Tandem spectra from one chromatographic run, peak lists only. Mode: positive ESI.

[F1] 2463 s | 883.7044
181.2068[18]
183.2255[15]
211.2406[15]
217.1810[54]
231.1038[157]
248.9745[999]
357.4086[67]
435.3747[55]
449.3998[80]
450.4534[33]
491.3649[17]
492.4662[17]
529.3646[817]
530.4341[122]
571.3127[15]
585.5477[488]
586.5722[108]
603.3195[235]
604.5107[29]
653.4761[28]
810.6675[14]
851.8174[15]

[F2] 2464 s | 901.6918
231.0722[26]
249.1417[163]
529.2569[14]
733.6688[29]
869.7150[473]
883.5925[999]

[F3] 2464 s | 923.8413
209.1324[34]
253.0985[19]
270.9446[968]
289.1259[83]
457.5394[225]
625.5122[18]
643.5292[57]
675.7187[559]
737.8520[47]
755.8399[901]
811.8824[537]
829.9169[73]
891.7597[999]
905.8004[529]
922.1743[35]

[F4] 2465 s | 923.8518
271.0058[999]
272.1389[46]
289.0878[145]
457.3959[193]
458.4399[71]
625.6024[55]
675.8156[436]
676.8475[181]
737.8498[48]
755.7576[800]
756.7645[356]
757.9040[51]
811.7927[429]
812.7526[211]
813.8860[47]
829.8499[47]
891.7947[814]
892.7603[379]
893.8452[81]
905.8059[526]
906.7708[201]
907.7939[50]

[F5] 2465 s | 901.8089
231.1128[26]
249.0865[197]
733.6610[23]
734.5759[16]
869.7397[424]
870.7130[174]
883.7175[999]
884.6481[378]

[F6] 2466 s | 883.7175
211.2031[30]
217.0202[43]
230.9959[85]
249.0275[999]
281.0658[17]
305.0285[23]
338.4095[38]
339.3901[19]
355.0677[36]
357.2701[69]
435.3541[55]
449.5490[92]
491.4869[25]
529.2643[710]
530.3854[123]
571.4820[53]
572.4495[24]
585.4332[499]
586.5621[62]
603.4421[203]
604.3766[62]
851.6788[18]

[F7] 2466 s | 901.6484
231.1706[21]
249.0770[182]
373.2520[10]
585.6379[13]
603.2985[14]
733.5714[43]
869.6904[521]
883.7007[999]
884.6792[22]

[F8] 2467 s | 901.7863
231.1288[20]
249.1112[169]
337.3769[11]
733.8020[46]
869.6983[447]
883.7061[999]

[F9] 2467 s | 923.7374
257.1189[15]
271.1401[841]
272.1552[25]
289.1084[116]
457.5117[188]
625.4554[116]
643.3087[19]
675.8264[570]
676.8433[195]
737.9947[25]
738.8304[15]
755.8129[999]
756.9416[183]
811.8278[461]
812.9129[70]
829.9083[34]
849.5298[18]
891.7276[925]
892.7820[181]
905.7322[607]
906.7634[133]
921.7635[28]

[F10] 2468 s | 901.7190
217.0187[11]
231.0698[25]
249.0709[223]
733.6849[30]
734.7401[18]
869.6209[434]
870.7485[213]
883.6400[999]
884.7137[453]

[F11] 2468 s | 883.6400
183.1800[16]
193.2219[32]
211.1306[44]
217.0377[87]
231.0869[167]
249.0671[999]
250.1393[16]
340.3878[22]
354.8926[21]
356.7691[30]
358.3715[37]
435.5139[86]
449.5173[89]
491.5196[31]
529.3201[950]
530.4003[175]
571.4386[63]
585.4225[589]
586.5804[135]
603.4172[136]
604.3809[52]
653.6447[14]

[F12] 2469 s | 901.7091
231.0770[17]
249.0945[186]
529.4180[14]
733.6281[39]
869.7488[449]
883.6762[999]
884.7543[32]

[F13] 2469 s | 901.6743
231.0170[20]
249.0339[172]
337.3535[11]
733.7881[33]
869.7280[450]
883.6812[999]

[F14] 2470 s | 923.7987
209.0772[7]
271.1193[338]
289.1794[39]
457.5393[70]
625.3997[28]
643.5179[19]
675.3660[37]
675.9755[164]
737.6157[14]
755.8801[411]
811.8162[188]
829.6792[35]
849.7754[6]
890.0107[7]
891.7820[385]
905.7932[228]
921.8154[23]
923.7924[999]

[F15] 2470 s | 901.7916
231.0726[26]
249.0593[208]
529.4048[12]
733.6934[30]
869.6547[442]
870.7548[191]
883.5921[999]
884.6611[443]

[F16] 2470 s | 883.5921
193.0846[22]
217.0206[58]
231.1244[121]
249.0471[999]
250.1739[18]
319.3540[75]
339.2454[33]
355.1370[25]
435.4478[22]
436.5068[29]
449.4424[64]
491.5063[25]
529.3705[806]
530.3300[100]
571.6414[59]
585.5640[608]
586.5427[106]
603.3206[201]
604.2455[31]
635.7549[20]
653.5468[82]
851.5701[22]

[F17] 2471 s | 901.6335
231.1798[19]
249.0267[176]
733.8044[21]
789.7441[10]
869.7261[440]
883.6944[999]

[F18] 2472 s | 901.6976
231.0559[16]
249.1209[148]
733.7825[41]
869.6747[447]
883.5969[999]

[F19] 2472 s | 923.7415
257.0674[28]
271.0417[732]
272.2259[36]
289.0564[92]
457.5447[154]
458.5009[22]
625.2639[82]
643.5587[24]
644.5045[28]
675.8438[383]
676.7627[106]
737.8425[33]
755.7775[989]
756.8772[124]
811.8507[469]
813.0056[37]
829.7845[30]
891.7237[999]
892.7493[169]
905.7830[467]
906.7244[72]
921.9648[29]

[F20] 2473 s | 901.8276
217.0447[12]
231.1302[30]
249.0456[217]
529.4279[11]
733.7021[29]
734.8089[15]
869.6797[459]
870.7610[205]
883.6556[999]
884.6939[440]

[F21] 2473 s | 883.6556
193.2440[14]
209.0762[20]
217.0909[57]
231.0747[137]
231.9566[20]
249.0462[999]
250.1134[51]
339.2549[22]
357.3468[90]
435.3970[55]
449.4769[77]
529.3183[729]
530.3550[103]
571.3972[42]
585.4144[619]
586.4081[151]
603.5048[248]
604.5527[55]
635.6277[24]
653.5963[44]
654.5786[14]
715.9901[15]

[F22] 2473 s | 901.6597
231.0891[31]
249.0561[165]
529.4639[15]
733.6821[39]
869.7372[442]
883.6837[999]
884.8860[16]

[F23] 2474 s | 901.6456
231.1619[14]
249.0843[160]
585.3880[11]
733.6662[30]
869.6871[475]
883.6585[999]

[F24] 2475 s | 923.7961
238.9350[20]
256.9431[16]
271.0409[991]
289.0124[94]
457.4545[248]
625.4670[100]
643.6204[37]
673.8373[20]
675.8637[582]
676.8832[96]
755.7964[990]
756.8555[190]
811.8051[509]
812.9077[124]
829.8087[27]
830.6470[15]
891.7414[999]
892.7844[205]
905.7703[677]
906.8399[112]
921.7831[35]

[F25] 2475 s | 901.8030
231.1007[22]
249.0853[209]
733.7330[32]
734.8144[12]
869.6382[432]
870.6503[187]
883.6131[999]
884.5966[412]

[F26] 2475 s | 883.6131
193.2323[13]
197.2289[11]
210.9175[12]
217.0771[50]
231.1129[176]
232.2324[12]
235.1963[12]
249.0379[999]
319.2888[86]
435.4121[71]
449.5480[85]
529.3679[640]
530.4345[123]
571.3637[53]
585.5706[467]
586.4571[61]
603.4000[182]
604.4688[35]
635.8498[12]
653.4286[32]
654.7123[13]
853.1669[22]

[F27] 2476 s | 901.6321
230.9743[25]
248.9795[200]
529.2310[11]
733.7617[34]
789.7881[11]
869.6418[528]
883.6580[999]

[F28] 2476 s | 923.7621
209.0406[25]
271.0884[999]
272.1455[18]
289.1054[99]
290.0856[14]
457.4335[209]
458.4026[26]
625.5830[62]
675.8801[493]
676.9559[60]
737.7011[55]
755.7220[992]
756.7408[179]
811.7706[557]
812.8461[110]
829.8777[48]
850.0003[14]
891.8249[803]
892.7111[167]
905.7985[588]
906.7830[113]
921.8364[55]

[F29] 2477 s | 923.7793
209.0818[23]
271.0658[789]
289.0920[95]
457.4432[145]
625.5010[31]
643.5258[82]
675.8174[590]
737.9484[27]
755.0365[27]
755.6834[999]
769.7577[17]
811.7639[449]
829.8107[48]
890.4106[17]
891.7861[929]
905.7614[552]
921.7385[79]

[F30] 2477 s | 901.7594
231.0699[23]
249.0974[216]
733.6459[26]
734.8180[15]
869.6318[426]
870.6565[174]
883.6062[999]
884.6191[413]

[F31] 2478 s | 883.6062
197.0847[24]
217.0946[67]
231.0741[176]
249.0219[999]
250.0713[33]
319.3946[43]
339.4015[30]
355.3965[21]
357.4391[117]
435.5158[49]
436.4432[33]
449.3964[57]
529.2444[706]
530.3871[109]
571.5758[43]
572.6668[33]
585.4115[640]
586.5349[157]
603.4671[147]
604.3826[27]
653.4333[70]
865.5898[27]

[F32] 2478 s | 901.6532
231.0965[20]
249.0334[165]
733.5621[40]
789.6693[12]
869.7065[570]
883.6614[999]
884.7144[10]

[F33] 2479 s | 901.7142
231.1600[17]
249.0926[163]
529.3991[12]
733.6677[38]
869.7502[418]
883.6973[999]

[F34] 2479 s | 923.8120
209.0785[18]
271.1335[999]
272.0930[15]
289.1306[136]
457.4520[205]
625.4195[53]
643.5903[65]
644.4766[23]
675.7756[489]
676.7914[121]
737.8641[33]
755.7692[771]
756.7712[136]
811.7637[504]
812.8677[106]
829.9853[30]
830.7323[15]
891.7912[961]
892.7644[120]
905.7841[555]
906.9121[90]
921.6351[56]

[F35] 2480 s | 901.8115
231.0903[25]
249.0636[236]
529.4172[12]
733.6714[32]
734.7379[12]
869.6849[485]
870.6736[181]
883.6423[999]
884.6406[441]

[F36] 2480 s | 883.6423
183.0766[11]
217.0364[14]
231.1635[215]
235.2902[15]
249.0517[999]
250.1222[22]
338.3784[39]
339.3759[36]
354.6606[13]
357.4265[124]
449.3539[117]
491.2270[13]
529.3824[904]
530.4861[135]
571.4682[22]
585.4145[565]
586.4717[116]
603.4172[261]
604.3552[34]
653.3986[65]
851.6924[46]
865.6938[30]

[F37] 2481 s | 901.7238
231.1049[14]
249.0460[180]
337.3235[10]
529.3470[12]
733.7227[42]
869.6270[524]
870.7869[17]
883.6287[999]
884.7324[24]

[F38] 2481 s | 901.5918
231.1285[21]
249.0758[131]
357.2617[11]
529.3228[16]
733.8815[38]
869.6581[410]
881.8069[14]
883.6113[999]

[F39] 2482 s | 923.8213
209.1389[17]
271.0114[777]
272.2062[22]
289.1353[117]
457.5562[141]
625.4958[54]
643.5101[73]
675.7366[475]
676.6962[82]
737.6286[32]
755.7787[999]
756.7780[140]
769.9923[17]
811.8024[351]
812.9125[68]
825.9437[19]
829.9464[36]
891.7358[747]
892.7075[126]
905.7634[485]
906.8956[97]
921.8896[68]

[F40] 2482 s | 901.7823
231.1669[25]
249.0161[230]
529.5201[11]
603.5395[12]
733.7579[27]
869.7200[480]
870.7744[201]
883.7156[999]
884.6892[413]

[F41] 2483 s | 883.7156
211.1318[17]
217.0103[65]
230.9740[150]
249.1744[999]
250.1656[32]
305.2703[14]
337.3701[441]
338.3309[62]
339.3598[21]
355.1392[17]
358.3290[15]
435.4880[86]
449.4197[65]
491.6507[18]
529.3170[788]
530.4476[98]
571.4960[30]
585.4888[541]
586.4807[110]
603.4559[335]
604.4212[26]
653.6517[64]

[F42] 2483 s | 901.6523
231.0049[16]
249.1606[147]
529.4366[16]
733.7409[34]
789.5667[12]
869.6409[442]
883.6505[999]
884.7988[16]

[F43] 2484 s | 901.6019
217.1129[11]
231.0967[21]
249.0906[156]
733.7187[21]
789.4253[10]
869.7667[400]
883.7183[999]

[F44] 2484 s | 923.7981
271.0716[999]
272.0760[42]
289.1285[119]
457.5162[205]
458.5579[51]
625.4301[46]
643.5103[73]
675.8361[419]
676.8625[225]
737.8482[42]
755.7947[762]
756.8263[361]
757.9761[57]
811.7714[350]
812.9390[222]
814.0345[37]
891.7061[717]
892.7583[418]
893.8755[71]
905.6972[428]
906.7502[218]
921.8279[46]

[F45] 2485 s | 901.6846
231.1687[27]
249.0987[210]
529.4781[10]
585.4326[10]
733.7108[29]
734.7145[12]
869.7415[437]
870.7285[185]
883.7119[999]
884.6920[454]

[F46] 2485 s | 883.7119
193.2475[23]
217.1052[70]
231.1230[163]
249.0884[999]
249.9307[22]
263.2242[12]
355.1444[21]
357.3678[84]
435.3909[62]
449.3209[114]
491.4478[12]
529.3979[743]
530.4006[75]
571.5024[23]
572.4658[22]
585.5560[583]
586.5157[96]
603.3613[228]
604.3972[34]
653.4418[53]
654.3210[12]
851.9765[37]

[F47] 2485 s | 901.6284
231.1561[12]
249.1329[181]
585.4886[14]
603.5478[12]
733.5839[21]
867.9088[11]
869.6169[414]
881.7888[14]
883.5665[999]

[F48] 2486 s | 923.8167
271.0206[999]
289.0238[140]
457.3657[210]
458.3337[54]
625.5157[58]
643.4476[98]
675.7935[485]
676.8034[236]
677.9024[41]
755.7615[911]
756.7069[326]
757.6849[75]
811.7143[428]
812.8466[170]
829.8063[45]
891.7939[867]
892.8027[412]
893.8785[80]
905.7956[486]
906.8091[232]
907.7220[44]
921.7571[49]

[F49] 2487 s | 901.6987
231.1266[24]
249.1517[196]
529.4096[10]
733.6652[28]
734.6459[14]
869.7424[456]
870.7283[167]
883.7026[999]
884.7397[400]

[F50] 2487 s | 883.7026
211.2021[25]
217.0929[57]
231.1338[140]
249.0304[999]
250.1680[32]
305.2123[21]
319.3300[76]
355.2620[29]
435.5283[79]
449.4430[45]
529.4190[817]
530.4315[113]
571.5311[46]
585.5508[587]
586.5584[73]
603.4060[254]
604.3585[35]
636.5068[17]
652.9854[24]
653.6616[35]
851.7879[15]
866.2681[27]

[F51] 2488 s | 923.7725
271.0044[999]
289.0242[154]
457.4022[249]
458.4868[58]
625.5056[81]
643.5308[145]
675.7676[530]
676.8046[220]
677.9020[57]
755.7478[910]
756.7581[433]
757.7763[71]
811.7687[391]
812.7814[253]
813.8232[54]
891.7852[935]
892.7073[458]
893.8293[134]
905.8329[601]
906.8032[257]
907.8215[64]
921.7906[65]

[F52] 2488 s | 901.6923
217.0036[10]
231.1461[15]
248.9943[175]
529.5241[15]
733.6722[38]
789.5929[14]
869.6812[436]
870.7258[19]
883.6436[999]
884.6874[25]

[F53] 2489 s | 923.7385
271.1484[918]
289.0265[124]
457.4385[308]
625.5096[52]
643.4167[193]
644.4417[87]
675.9167[579]
737.8564[46]
753.7872[43]
755.8253[999]
811.8737[550]
829.8230[49]
891.6877[947]
892.6782[25]
905.1878[58]
905.8696[534]
921.6992[221]

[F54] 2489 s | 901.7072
231.0868[23]
249.1601[213]
529.3952[12]
733.7236[20]
734.7357[15]
869.6795[430]
870.6492[168]
883.6203[999]
884.6067[393]

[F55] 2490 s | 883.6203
217.0506[113]
231.0791[161]
249.0590[999]
250.1954[28]
263.3130[23]
305.1155[20]
337.3721[422]
357.3853[98]
435.4313[46]
449.5015[96]
450.5447[33]
491.3570[26]
529.3185[789]
530.3130[143]
571.3954[26]
585.4427[624]
586.4791[106]
603.4307[214]
604.3793[35]
653.6536[37]
654.7130[27]
851.7636[32]

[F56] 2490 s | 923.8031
270.9766[999]
271.9982[50]
289.1858[132]
457.4985[184]
458.3455[40]
625.4682[80]
643.5213[136]
675.7179[504]
676.8362[211]
755.8169[791]
756.7819[349]
757.8083[83]
811.8024[391]
812.7369[165]
813.8227[41]
891.7706[858]
892.7929[424]
893.8723[87]
905.7968[427]
906.8132[231]
907.8298[40]
921.8206[118]

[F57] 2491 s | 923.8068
270.9808[889]
289.1028[162]
457.4213[170]
458.3477[50]
625.5308[50]
643.4100[175]
644.5152[44]
675.7595[441]
676.8111[146]
737.7186[31]
753.8350[21]
755.7955[891]
756.9498[164]
811.8046[513]
812.7379[87]
829.7712[55]
889.8361[24]
891.6899[999]
892.8791[130]
905.9169[434]
906.8789[60]
921.8558[134]

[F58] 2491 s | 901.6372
231.0103[12]
249.1064[160]
653.7653[12]
733.5670[34]
869.6970[416]
881.7227[22]
883.6583[999]
884.5671[21]

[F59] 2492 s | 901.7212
217.0935[10]
231.1211[27]
249.0834[209]
733.6796[29]
734.7860[14]
869.7139[453]
870.7557[202]
881.6663[12]
883.7045[999]
884.7832[403]

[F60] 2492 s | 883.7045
193.1910[24]
211.1341[27]
216.9502[68]
231.0059[156]
249.0665[999]
250.0651[36]
337.3629[313]
338.3787[99]
355.4011[43]
357.3397[103]
435.4482[90]
436.4962[23]
449.4135[93]
529.3791[777]
530.5662[75]
571.5239[58]
572.6059[37]
585.4158[521]
586.4113[79]
603.4624[215]
604.5319[50]
653.5959[36]

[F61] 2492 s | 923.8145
270.9868[970]
289.1165[131]
457.4238[193]
458.4199[62]
625.4537[62]
643.4896[172]
644.4600[57]
675.7676[487]
676.8141[202]
677.8384[60]
755.7571[861]
756.8285[398]
757.8271[77]
811.7748[431]
812.8755[221]
813.9579[43]
891.6851[999]
892.7219[407]
893.8714[109]
905.7776[456]
906.7874[270]
921.8315[96]

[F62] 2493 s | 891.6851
240.1600[49]
257.0080[999]
457.6555[523]
537.2245[28]
567.6776[30]
593.3538[317]
657.7241[29]
673.9980[31]
675.7573[369]
676.6931[399]
677.7126[41]
811.9467[65]
889.7360[172]

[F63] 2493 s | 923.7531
271.0537[867]
289.0816[152]
457.4774[192]
625.5192[59]
643.4949[283]
644.4145[62]
645.3986[18]
675.8212[503]
676.7394[18]
737.9131[23]
753.9995[46]
755.7351[999]
756.4357[29]
809.8405[23]
811.7312[457]
812.7262[17]
829.7775[76]
849.7645[26]
889.7266[34]
891.8335[973]
905.8289[527]
921.7894[272]

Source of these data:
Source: Natrarchaeobius haloalkaliphilus
Instrument: LTQ XL
Preparation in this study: Freeze-dried biomass extracted by modified Bligh-Dyer, redissolved in hexane:isopropanol:water, analysed by normal-phase HPLC-ion trap MS (LTQ XL).
This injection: setting: hypersaline lake isolate; material: archaeal biomass lipid extract
Project: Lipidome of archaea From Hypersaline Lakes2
